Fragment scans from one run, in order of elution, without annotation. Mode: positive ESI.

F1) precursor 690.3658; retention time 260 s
BEGIN PEAKS
86.102; 312
110.077; 127
120.085; 203
195.091; 102
199.185; 1000
200.188; 140
227.180; 727
244.133; 73
263.141; 81
299.174; 164
304.166; 81
383.265; 82
386.188; 82
404.194; 118
412.260; 114
426.195; 74
443.209; 75
461.220; 97
536.239; 107
552.209; 94
556.254; 113
624.277; 98
END PEAKS

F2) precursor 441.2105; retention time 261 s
BEGIN PEAKS
117.039; 40
124.042; 25
131.053; 27
131.090; 28
136.082; 26
137.065; 83
145.033; 336
149.063; 49
173.136; 25
177.059; 1000
178.062; 115
179.070; 23
180.103; 29
206.121; 40
248.132; 28
250.148; 57
264.087; 28
265.157; 45
267.174; 78
439.176; 39
439.226; 30
439.278; 34
END PEAKS

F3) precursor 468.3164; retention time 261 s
BEGIN PEAKS
86.103; 88
95.091; 54
110.076; 583
120.085; 115
136.081; 45
156.081; 1000
157.084; 99
161.137; 46
166.090; 52
177.060; 42
180.104; 54
199.186; 111
297.160; 49
341.152; 49
342.160; 94
344.180; 82
345.181; 46
367.180; 50
422.307; 152
423.308; 49
466.289; 156
468.310; 827
END PEAKS

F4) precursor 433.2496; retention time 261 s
BEGIN PEAKS
130.071; 24
159.096; 68
247.089; 32
263.084; 21
272.180; 30
303.180; 26
351.184; 25
361.222; 1000
362.225; 187
363.231; 24
369.199; 20
END PEAKS

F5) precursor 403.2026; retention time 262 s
BEGIN PEAKS
120.086; 35
133.107; 31
273.133; 41
273.171; 124
331.176; 1000
332.181; 163
333.183; 27
345.190; 138
END PEAKS

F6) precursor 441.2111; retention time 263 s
BEGIN PEAKS
117.038; 42
145.033; 319
146.036; 40
149.064; 37
177.059; 1000
178.062; 112
248.132; 23
265.158; 89
END PEAKS

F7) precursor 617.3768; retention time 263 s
BEGIN PEAKS
70.071; 59
86.102; 72
148.008; 103
196.148; 130
197.132; 254
214.158; 708
215.160; 90
224.143; 163
225.128; 67
242.153; 668
243.156; 83
263.142; 1000
264.145; 179
337.226; 119
338.213; 90
355.237; 393
356.238; 98
376.224; 118
395.260; 66
484.250; 109
502.261; 93
520.271; 102
END PEAKS

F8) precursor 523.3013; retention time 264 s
BEGIN PEAKS
70.071; 156
86.101; 90
116.075; 33
120.085; 387
121.088; 34
136.081; 37
159.095; 30
166.091; 36
183.153; 25
211.149; 24
217.137; 24
229.158; 47
233.168; 212
234.171; 37
257.132; 21
261.162; 52
263.142; 1000
264.146; 164
END PEAKS

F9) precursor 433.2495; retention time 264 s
BEGIN PEAKS
159.098; 50
170.065; 23
229.077; 49
247.089; 92
271.126; 25
351.184; 90
352.194; 23
361.222; 1000
362.227; 204
363.228; 22
369.197; 74
370.198; 23
375.237; 31
END PEAKS

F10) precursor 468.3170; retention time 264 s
BEGIN PEAKS
86.102; 59
110.076; 601
111.079; 36
112.090; 23
121.107; 22
139.055; 24
147.120; 31
149.136; 28
156.081; 1000
157.083; 74
157.138; 35
159.096; 35
180.107; 28
199.183; 41
244.169; 39
245.133; 24
245.190; 22
277.218; 25
422.303; 156
423.306; 70
424.319; 25
466.294; 49
END PEAKS

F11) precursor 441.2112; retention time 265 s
BEGIN PEAKS
117.038; 47
145.033; 339
146.036; 37
149.064; 46
177.059; 1000
178.062; 116
248.131; 23
265.158; 83
END PEAKS

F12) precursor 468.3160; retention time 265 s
BEGIN PEAKS
81.076; 24
86.102; 66
95.063; 33
110.076; 548
111.079; 55
120.085; 38
125.101; 30
147.120; 28
156.081; 1000
157.084; 97
159.098; 39
159.121; 27
180.105; 39
199.185; 42
227.179; 47
272.177; 31
277.218; 33
342.162; 26
422.303; 142
423.304; 38
466.291; 80
468.309; 795
END PEAKS

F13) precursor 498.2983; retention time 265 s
BEGIN PEAKS
86.102; 51
104.112; 27
120.085; 26
125.005; 62
126.027; 86
147.119; 23
159.121; 29
184.077; 1000
185.081; 48
199.151; 26
208.068; 38
209.136; 23
213.167; 45
227.147; 42
227.184; 24
319.246; 49
337.256; 123
338.262; 37
371.124; 46
462.272; 177
463.269; 47
478.289; 30
END PEAKS

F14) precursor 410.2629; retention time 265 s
BEGIN PEAKS
85.033; 239
96.050; 73
117.039; 74
123.048; 245
145.034; 162
147.049; 1000
149.061; 107
149.102; 73
159.123; 81
163.081; 83
177.058; 487
221.157; 129
249.152; 324
271.173; 74
279.233; 83
351.181; 112
369.067; 187
387.077; 346
388.082; 115
391.215; 111
408.274; 170
410.260; 294
END PEAKS

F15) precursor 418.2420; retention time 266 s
BEGIN PEAKS
86.102; 156
95.091; 103
116.076; 437
120.085; 1000
121.108; 117
128.112; 141
133.106; 145
145.067; 104
173.064; 229
181.137; 98
205.089; 203
225.161; 172
240.162; 196
257.192; 106
263.141; 111
294.140; 199
295.146; 774
296.150; 167
317.213; 116
319.227; 273
333.072; 172
375.083; 106
END PEAKS

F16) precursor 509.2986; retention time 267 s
BEGIN PEAKS
85.034; 140
126.027; 413
144.106; 118
177.168; 89
180.107; 53
195.178; 68
240.199; 58
241.185; 42
255.173; 88
259.193; 255
260.199; 47
297.209; 119
325.201; 61
330.176; 130
348.190; 75
383.292; 121
384.278; 811
385.281; 205
471.289; 57
489.296; 39
507.307; 78
509.292; 1000
END PEAKS

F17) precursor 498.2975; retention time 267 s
BEGIN PEAKS
86.102; 52
104.113; 36
125.004; 46
126.027; 99
130.069; 28
145.106; 33
147.121; 30
159.121; 43
184.078; 1000
185.083; 67
199.152; 40
208.068; 75
209.136; 36
213.167; 48
227.145; 56
319.247; 47
337.256; 164
338.262; 44
371.127; 64
462.269; 186
463.274; 54
495.300; 33
END PEAKS

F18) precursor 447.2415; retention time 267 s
BEGIN PEAKS
70.070; 83
85.033; 79
110.076; 329
120.087; 118
137.064; 109
144.143; 73
147.121; 117
156.083; 100
159.097; 150
193.132; 68
197.109; 67
250.151; 86
263.142; 281
267.176; 88
296.154; 318
297.156; 102
324.148; 302
369.068; 126
375.201; 1000
376.204; 197
387.082; 165
445.257; 70
END PEAKS

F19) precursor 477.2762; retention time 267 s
BEGIN PEAKS
85.035; 22
109.106; 15
120.087; 23
123.124; 17
126.026; 19
161.138; 15
247.085; 22
279.237; 15
347.208; 15
351.188; 47
369.195; 25
405.248; 720
406.251; 151
407.251; 24
475.238; 15
477.269; 1000
END PEAKS

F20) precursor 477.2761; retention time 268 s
BEGIN PEAKS
120.087; 38
126.024; 16
247.092; 23
333.182; 16
337.258; 17
347.202; 19
351.189; 53
369.197; 28
370.204; 18
405.248; 792
406.253; 201
407.255; 23
419.263; 26
433.157; 18
474.351; 18
477.269; 1000
END PEAKS

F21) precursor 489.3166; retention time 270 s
BEGIN PEAKS
86.102; 346
87.106; 25
116.076; 283
117.079; 22
120.086; 563
121.089; 52
229.159; 171
230.162; 24
233.169; 1000
234.172; 191
261.164; 422
262.167; 87
374.248; 26
419.228; 26
END PEAKS

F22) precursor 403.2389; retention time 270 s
BEGIN PEAKS
331.212; 1000
332.214; 182
END PEAKS

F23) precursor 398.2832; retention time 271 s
BEGIN PEAKS
72.088; 53
103.080; 117
109.106; 57
123.122; 53
131.075; 1000
135.119; 82
147.086; 84
159.122; 93
161.099; 63
173.100; 68
175.079; 57
201.093; 60
263.088; 52
271.174; 57
309.079; 120
331.211; 950
346.088; 55
361.290; 52
379.250; 60
395.238; 54
396.245; 158
396.281; 107
END PEAKS

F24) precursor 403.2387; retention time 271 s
BEGIN PEAKS
331.212; 1000
332.215; 168
333.217; 22
END PEAKS

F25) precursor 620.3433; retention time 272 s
BEGIN PEAKS
148.008; 75
206.121; 1000
207.124; 153
250.147; 76
277.194; 836
278.198; 189
307.205; 79
373.178; 99
395.257; 75
442.273; 74
454.273; 823
455.272; 329
466.236; 255
467.241; 164
468.249; 93
472.283; 695
473.285; 210
484.250; 97
502.263; 118
520.271; 120
591.320; 116
620.334; 292
END PEAKS

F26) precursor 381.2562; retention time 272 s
BEGIN PEAKS
84.087; 64
95.053; 82
103.081; 187
107.055; 107
107.090; 91
119.092; 137
120.088; 122
121.107; 120
131.075; 1000
132.078; 166
133.107; 99
143.088; 97
147.084; 74
149.099; 67
157.105; 86
159.084; 127
161.138; 79
185.139; 173
213.131; 181
231.142; 212
379.262; 117
381.260; 209
END PEAKS

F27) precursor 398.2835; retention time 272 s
BEGIN PEAKS
72.087; 25
85.033; 42
103.080; 178
107.091; 31
109.106; 42
117.074; 27
117.095; 34
131.075; 916
132.078; 78
133.077; 31
135.121; 34
159.122; 30
189.116; 40
331.212; 1000
344.267; 37
346.278; 43
364.289; 29
379.252; 31
379.298; 40
381.310; 31
395.243; 47
396.248; 81
END PEAKS

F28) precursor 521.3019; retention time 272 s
BEGIN PEAKS
85.034; 21
107.088; 19
109.071; 23
109.105; 20
110.077; 30
120.086; 41
136.082; 17
147.121; 17
148.008; 19
187.152; 19
229.159; 29
235.172; 27
263.143; 33
293.213; 16
329.065; 50
351.188; 17
396.275; 26
449.274; 515
450.278; 158
451.280; 42
519.292; 60
521.294; 1000
END PEAKS

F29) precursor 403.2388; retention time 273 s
BEGIN PEAKS
331.212; 1000
332.215; 169
333.217; 22
END PEAKS

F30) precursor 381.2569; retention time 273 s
BEGIN PEAKS
59.058; 40
85.070; 82
103.080; 279
107.053; 43
109.105; 53
117.095; 57
121.106; 63
131.075; 1000
132.079; 56
143.091; 61
147.085; 47
157.105; 48
159.119; 53
185.100; 50
185.135; 75
186.137; 40
213.130; 135
231.143; 207
287.107; 43
315.102; 64
347.128; 87
381.262; 123
END PEAKS

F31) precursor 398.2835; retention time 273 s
BEGIN PEAKS
85.033; 22
85.071; 25
95.091; 28
103.080; 251
117.096; 32
121.069; 23
121.108; 21
131.074; 796
132.079; 37
135.084; 42
159.121; 40
175.139; 27
189.116; 26
273.167; 23
329.191; 23
331.211; 1000
344.261; 23
346.277; 30
361.288; 35
364.288; 36
381.316; 35
396.248; 61
END PEAKS

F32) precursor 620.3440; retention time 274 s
BEGIN PEAKS
120.086; 249
148.008; 294
206.121; 549
250.111; 682
277.122; 473
277.194; 390
363.195; 270
373.179; 1000
390.205; 197
395.258; 213
454.272; 391
464.222; 514
465.227; 382
466.235; 870
467.241; 322
472.283; 431
484.250; 312
502.263; 288
520.271; 394
589.304; 298
591.320; 292
620.336; 188
END PEAKS

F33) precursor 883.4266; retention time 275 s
BEGIN PEAKS
137.064; 36
201.058; 30
250.147; 91
267.173; 55
291.068; 36
298.111; 42
315.137; 119
323.094; 719
324.098; 148
422.162; 124
423.164; 36
437.172; 27
439.189; 490
440.192; 127
493.199; 90
494.201; 29
589.256; 187
590.259; 85
615.235; 38
617.251; 1000
618.253; 412
619.257; 84
END PEAKS

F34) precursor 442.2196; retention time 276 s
BEGIN PEAKS
72.088; 65
131.074; 72
137.064; 1000
138.065; 83
145.034; 67
147.121; 62
177.058; 296
179.073; 130
201.060; 186
206.123; 110
250.147; 500
251.152; 62
256.063; 81
267.174; 175
291.069; 81
297.114; 72
323.094; 549
324.096; 136
353.253; 99
375.241; 88
422.162; 107
439.188; 157
END PEAKS

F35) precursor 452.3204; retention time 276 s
BEGIN PEAKS
95.065; 87
110.076; 1000
111.078; 98
112.092; 113
133.033; 120
133.105; 74
137.064; 593
147.121; 80
156.081; 842
157.105; 102
177.059; 117
253.196; 107
271.210; 130
325.115; 104
351.188; 85
397.312; 103
404.294; 91
406.307; 604
407.309; 145
408.325; 107
449.265; 100
450.300; 251
END PEAKS

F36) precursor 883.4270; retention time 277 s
BEGIN PEAKS
137.064; 55
201.058; 43
250.147; 89
267.174; 77
291.069; 41
298.111; 86
315.137; 201
323.094; 636
324.097; 131
422.164; 175
423.163; 52
437.175; 60
439.188; 560
440.192; 170
493.198; 150
494.201; 56
589.254; 184
590.260; 75
615.232; 86
617.250; 1000
618.253; 420
619.254; 84
END PEAKS

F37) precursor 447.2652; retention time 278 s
BEGIN PEAKS
110.077; 46
124.081; 56
136.066; 21
137.063; 29
140.112; 42
145.105; 20
159.121; 26
223.136; 20
253.197; 45
317.198; 21
351.184; 23
369.197; 21
375.237; 1000
376.241; 242
377.242; 30
445.257; 21
447.259; 945
END PEAKS

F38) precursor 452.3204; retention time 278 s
BEGIN PEAKS
107.090; 109
109.106; 108
110.075; 1000
111.080; 125
137.065; 157
145.105; 122
147.121; 131
156.081; 840
159.120; 114
213.167; 119
253.197; 131
271.210; 157
351.186; 174
369.203; 134
377.242; 233
397.310; 237
406.309; 549
407.307; 173
416.323; 102
449.263; 362
450.249; 108
450.295; 271
END PEAKS

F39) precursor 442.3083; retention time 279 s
BEGIN PEAKS
103.079; 123
119.089; 72
120.086; 63
124.080; 132
131.075; 464
137.064; 263
140.111; 74
145.031; 146
146.034; 67
157.106; 74
177.059; 338
185.134; 74
206.122; 65
242.031; 104
250.147; 168
260.037; 105
267.174; 143
301.068; 79
323.093; 128
375.238; 1000
439.188; 106
440.222; 62
END PEAKS

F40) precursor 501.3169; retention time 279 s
BEGIN PEAKS
86.102; 84
98.102; 319
116.075; 169
120.086; 20
132.085; 136
134.101; 142
217.174; 503
218.178; 84
229.158; 95
245.168; 1000
246.171; 180
273.163; 497
274.166; 105
345.146; 38
END PEAKS

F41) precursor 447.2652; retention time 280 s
BEGIN PEAKS
110.075; 48
124.081; 29
136.067; 36
137.065; 22
140.112; 29
147.121; 22
156.080; 20
242.031; 25
253.195; 31
260.041; 23
271.207; 28
369.197; 24
375.238; 1000
376.241; 235
377.245; 26
389.255; 25
445.258; 32
END PEAKS

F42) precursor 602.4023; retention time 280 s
BEGIN PEAKS
70.071; 46
86.102; 93
116.075; 60
120.086; 54
199.184; 285
200.095; 67
200.186; 27
227.106; 48
227.179; 294
228.089; 36
228.183; 58
261.163; 28
263.142; 1000
264.145; 179
295.167; 36
313.179; 347
314.183; 57
340.262; 29
341.173; 92
376.226; 76
377.228; 30
488.240; 28
END PEAKS

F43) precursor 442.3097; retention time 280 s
BEGIN PEAKS
103.080; 167
121.106; 135
130.091; 126
131.074; 482
137.064; 494
145.034; 211
151.116; 130
157.104; 167
165.070; 115
177.059; 425
206.124; 162
233.133; 236
242.032; 318
250.148; 115
260.040; 344
291.077; 140
301.065; 159
309.091; 203
319.195; 110
323.092; 131
375.237; 1000
423.286; 125
END PEAKS

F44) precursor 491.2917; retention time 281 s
BEGIN PEAKS
126.025; 23
136.083; 19
149.101; 35
209.136; 64
227.146; 26
229.160; 16
233.170; 20
255.173; 16
333.178; 21
333.227; 35
351.187; 60
351.234; 23
361.223; 17
369.196; 66
419.264; 804
420.268; 192
421.271; 25
454.284; 18
476.248; 28
489.314; 17
491.284; 1000
END PEAKS

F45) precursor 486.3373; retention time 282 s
BEGIN PEAKS
107.091; 69
110.075; 120
120.087; 70
131.075; 542
132.079; 79
145.106; 80
147.117; 74
157.105; 67
159.120; 134
183.124; 68
187.153; 72
255.176; 74
271.143; 94
331.166; 269
351.188; 178
359.163; 1000
360.166; 284
361.174; 68
369.197; 128
419.263; 966
483.323; 90
484.307; 104
END PEAKS

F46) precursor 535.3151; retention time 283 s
BEGIN PEAKS
85.034; 120
121.106; 102
126.027; 417
133.106; 75
135.121; 81
137.100; 69
144.107; 142
147.121; 80
148.008; 119
213.168; 74
231.178; 86
249.188; 352
250.191; 76
337.256; 68
351.221; 78
374.202; 79
409.310; 155
410.293; 1000
411.296; 265
462.269; 118
463.280; 61
484.252; 64
END PEAKS

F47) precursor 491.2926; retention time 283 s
BEGIN PEAKS
137.064; 21
147.120; 20
149.101; 32
209.136; 46
258.189; 25
287.171; 26
351.186; 51
367.135; 66
368.138; 39
369.199; 59
419.264; 1000
420.267; 258
421.270; 30
430.290; 24
489.276; 32
489.315; 31
END PEAKS

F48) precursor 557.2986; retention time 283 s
BEGIN PEAKS
116.075; 85
126.026; 106
137.064; 110
144.107; 126
148.009; 1000
192.106; 760
227.106; 66
229.158; 61
288.197; 175
305.188; 258
333.183; 138
372.218; 66
373.200; 275
374.205; 59
396.183; 199
428.210; 135
432.278; 217
498.215; 366
499.217; 103
536.238; 98
554.248; 882
555.250; 427
END PEAKS

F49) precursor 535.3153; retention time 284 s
BEGIN PEAKS
85.034; 70
107.091; 37
121.106; 56
126.026; 229
133.106; 39
137.101; 40
144.106; 78
147.121; 63
148.008; 43
213.167; 54
231.177; 43
249.188; 191
250.192; 38
374.199; 39
409.307; 94
410.293; 469
411.296; 130
462.270; 52
463.288; 195
464.293; 47
533.341; 49
535.308; 1000
END PEAKS

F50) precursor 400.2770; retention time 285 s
BEGIN PEAKS
85.034; 419
93.076; 55
95.091; 63
109.106; 67
119.090; 164
121.107; 60
123.084; 82
131.054; 128
133.107; 55
137.101; 144
144.107; 162
145.107; 62
161.138; 59
175.152; 230
185.137; 247
193.162; 63
203.146; 293
221.157; 490
222.161; 62
323.189; 84
331.212; 284
400.272; 1000
END PEAKS

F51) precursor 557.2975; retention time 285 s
BEGIN PEAKS
116.075; 135
120.086; 70
137.063; 56
144.105; 55
148.008; 431
154.095; 63
177.060; 78
192.106; 1000
227.105; 63
229.159; 58
267.174; 84
288.196; 63
305.188; 406
313.158; 57
333.184; 152
373.201; 129
432.276; 61
498.215; 119
536.239; 76
554.247; 450
555.252; 282
557.292; 545
END PEAKS

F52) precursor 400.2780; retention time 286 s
BEGIN PEAKS
85.034; 713
93.076; 87
95.090; 84
107.091; 68
109.105; 66
119.090; 216
121.107; 70
123.084; 94
131.053; 68
133.106; 79
137.101; 189
143.089; 76
144.106; 202
159.121; 64
161.137; 93
175.152; 280
185.138; 271
193.162; 93
203.147; 334
221.157; 523
331.211; 153
400.272; 1000
END PEAKS

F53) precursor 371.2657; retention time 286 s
BEGIN PEAKS
81.076; 175
119.090; 232
121.106; 264
133.106; 304
143.089; 195
145.106; 454
147.120; 257
157.105; 260
159.121; 332
161.136; 187
173.136; 272
183.120; 209
185.137; 203
197.136; 237
211.153; 197
225.168; 184
237.168; 172
252.191; 191
259.172; 222
353.250; 776
355.266; 272
371.261; 1000
END PEAKS

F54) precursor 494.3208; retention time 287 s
BEGIN PEAKS
136.080; 227
165.060; 237
174.096; 205
192.106; 272
203.074; 278
245.158; 789
258.188; 762
259.192; 183
287.167; 1000
288.170; 266
304.195; 458
305.191; 228
312.198; 840
313.195; 266
330.209; 523
349.171; 174
376.213; 175
395.263; 216
412.289; 247
419.264; 376
491.286; 436
492.287; 230
END PEAKS

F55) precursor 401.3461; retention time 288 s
BEGIN PEAKS
72.087; 163
85.034; 131
95.090; 119
107.090; 81
109.105; 122
155.110; 80
175.152; 99
203.146; 80
221.157; 130
242.179; 131
249.226; 83
259.206; 82
267.237; 99
331.211; 154
348.292; 336
349.297; 108
365.318; 206
366.304; 1000
367.304; 172
383.329; 593
384.317; 260
401.340; 711
END PEAKS

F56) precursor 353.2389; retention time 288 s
BEGIN PEAKS
105.076; 441
109.105; 322
110.077; 316
119.089; 361
120.085; 432
121.105; 390
123.050; 302
125.063; 314
131.089; 417
133.105; 405
135.121; 447
137.063; 320
144.088; 381
147.119; 408
151.076; 328
159.120; 509
161.135; 322
163.083; 311
223.130; 429
225.170; 296
233.157; 296
351.216; 1000
END PEAKS

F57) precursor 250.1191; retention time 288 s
BEGIN PEAKS
109.056; 32
134.051; 414
150.004; 36
152.062; 33
165.028; 136
167.031; 47
182.054; 1000
183.061; 42
184.052; 34
194.053; 68
204.141; 30
250.116; 34
END PEAKS

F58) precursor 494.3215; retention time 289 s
BEGIN PEAKS
134.064; 173
136.081; 161
159.086; 108
161.064; 129
165.058; 124
174.095; 123
182.085; 107
186.154; 166
203.073; 115
245.157; 301
258.189; 324
277.219; 108
287.168; 484
304.193; 174
312.199; 1000
313.189; 356
314.185; 108
330.209; 545
376.215; 227
412.288; 131
419.263; 173
491.281; 166
END PEAKS

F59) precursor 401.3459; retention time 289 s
BEGIN PEAKS
72.087; 376
81.076; 126
85.034; 165
93.076; 121
95.091; 360
98.065; 147
107.090; 114
109.106; 183
121.106; 127
228.163; 189
242.178; 227
259.205; 116
267.234; 163
331.212; 201
348.293; 528
349.299; 130
365.319; 276
366.303; 1000
367.306; 280
383.329; 758
384.318; 369
401.341; 843
END PEAKS

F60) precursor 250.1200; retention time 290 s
BEGIN PEAKS
105.076; 32
133.106; 38
134.050; 347
135.055; 31
137.074; 32
140.030; 42
147.122; 42
152.057; 55
165.028; 200
167.020; 38
167.034; 54
169.107; 32
182.021; 37
182.053; 1000
183.058; 46
184.050; 56
194.056; 132
204.142; 43
250.116; 55
END PEAKS

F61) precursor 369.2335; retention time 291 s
BEGIN PEAKS
95.091; 142
105.074; 136
107.091; 174
119.091; 199
121.106; 157
131.090; 166
133.106; 136
145.107; 296
147.121; 202
157.107; 284
159.122; 211
161.138; 165
171.119; 117
173.137; 146
185.136; 155
199.151; 179
213.167; 335
254.206; 123
261.188; 168
353.194; 216
353.249; 129
355.266; 1000
END PEAKS

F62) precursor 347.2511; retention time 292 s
BEGIN PEAKS
81.075; 156
93.074; 146
95.091; 263
107.091; 111
109.105; 283
119.090; 128
121.106; 336
131.091; 120
133.105; 218
135.121; 181
145.106; 200
147.122; 157
149.101; 143
151.115; 98
159.122; 127
173.134; 142
247.210; 188
257.193; 173
265.221; 196
275.204; 519
293.215; 1000
294.218; 169
END PEAKS

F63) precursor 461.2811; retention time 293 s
BEGIN PEAKS
389.254; 1000
390.257; 237
391.260; 30
END PEAKS

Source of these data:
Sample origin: Mus musculus
Acquired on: impact
Preparation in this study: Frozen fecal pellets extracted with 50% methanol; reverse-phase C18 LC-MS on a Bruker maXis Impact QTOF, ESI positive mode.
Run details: treatment: uninfected control; infection phase: post; health: healthy; material: feces; method: LC-MS C18 positive ESI, maXis Impact; extract: 50% methanol; latitude and longitude as deposited: 32.84 N, 117.26 W; time: day 17 post-infection
Tags: Chagas, fecal, Trypanosoma cruzi
Accession: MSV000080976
